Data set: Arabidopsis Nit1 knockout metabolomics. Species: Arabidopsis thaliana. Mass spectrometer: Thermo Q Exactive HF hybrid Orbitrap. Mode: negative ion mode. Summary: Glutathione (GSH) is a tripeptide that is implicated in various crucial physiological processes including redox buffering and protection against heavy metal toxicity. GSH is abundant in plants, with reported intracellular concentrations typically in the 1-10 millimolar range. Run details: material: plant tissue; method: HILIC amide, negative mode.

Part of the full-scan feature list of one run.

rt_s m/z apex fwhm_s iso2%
386 609.147 1.4e6 3 7
386 804.205 8.6e5 3 15
386 336.058 6.3e5 3 -
386 323.135 5.0e5 2 -
386 672.143 4.1e5 6 -
387 351.120 1.6e6 3 3
387 546.177 1.2e6 3 5
387 166.017 9.9e5 3 4
387 414.116 9.5e5 3 -
387 500.157 5.2e5 3 -
387 473.167 4.1e5 3 -
389 161.045 2.5e6 11 -
389 236.005 2.1e6 16 -
389 99.008 1.1e6 10 -
389 419.092 7.1e5 2 -
389 264.088 6.9e5 3 -
389 112.987 3.5e5 5 -
389 101.023 3.2e5 4 -
389 112.985 3.2e5 8 -
389 432.101 2.6e5 3 -
390 252.147 3.3e5 2 -
390 369.083 9.6e5 4 -
391 241.899 1.1e6 2 -
392 343.067 6.4e5 2 -
392 279.027 4.7e5 7 -
392 146.965 4.2e5 4 -
392 404.070 2.8e5 3 -
392 247.073 1.8e6 5 -
392 133.050 1.5e6 14 -
392 310.068 3.6e5 2 -
392 442.130 3.4e5 2 -
392 172.061 2.7e5 6 -
393 285.062 3.7e6 4 -
393 111.008 8.5e5 6 -
393 546.177 3.2e5 2 -
393 351.862 2.7e5 3 -
393 297.869 2.7e5 3 -
393 414.116 2.7e5 3 -
393 129.038 2.5e5 17 -
393 353.859 2.5e5 3 -
393 255.822 3.5e6 3 -
393 257.819 3.3e6 3 -
393 201.802 1.4e6 3 -
393 259.816 1.1e6 3 -
393 193.815 9.7e5 2 -
393 181.837 4.9e5 1 -
393 145.013 3.7e5 10 -
393 261.893 3.6e5 3 -
393 299.866 2.6e5 3 -
393 310.034 2.6e5 2 -
394 164.835 3.3e6 2 -
394 91.002 2.1e6 15 -
394 205.839 1.5e6 3 -
394 207.836 1.3e6 3 -
394 179.840 6.0e5 1 -
394 215.868 5.2e5 2 -
394 209.834 4.2e5 2 -
394 125.872 4.1e5 2 -
394 172.842 3.7e5 2 -
394 174.839 3.0e5 2 -
394 217.865 2.9e5 2 -
394 71.013 6.3e5 4 -
394 119.906 3.2e5 2 -
394 163.897 2.7e5 2 -
395 91.002 1.6e6 4 -
395 96.959 1.1e6 3 -
395 717.219 6.3e5 2 38
395 572.061 5.1e5 2 -
395 496.098 4.3e5 2 -
395 371.099 4.2e5 2 -
395 256.047 3.6e5 3 -
395 354.156 3.1e5 2 -
395 116.927 3.1e5 27 -
395 315.885 2.8e5 3 -
395 550.063 2.7e5 3 -
395 123.026 9.3e5 2 -
395 158.846 8.7e5 7 -
395 214.996 8.4e5 8 -
395 100.932 7.8e5 6 -
395 164.839 6.5e5 5 -
395 317.101 6.3e5 2 -
395 645.124 6.0e5 3 -
395 369.083 5.6e5 2 -
395 548.178 4.7e5 2 -
395 123.029 4.5e5 2 -
395 301.020 4.1e5 7 -
395 226.983 4.0e5 7 -
395 83.013 3.2e5 3 -
395 233.030 3.0e5 8 -
395 133.013 3.0e5 8 -
395 321.110 2.5e5 2 -
395 216.993 2.5e5 8 -
395 142.998 3.4e6 6 -
395 134.894 3.4e6 8 -
395 208.986 2.8e6 6 34
395 263.023 2.5e6 2 -
395 609.147 2.2e6 3 9
395 228.037 1.3e6 5 -
395 94.924 8.8e5 2 -
395 85.028 8.1e5 6 -
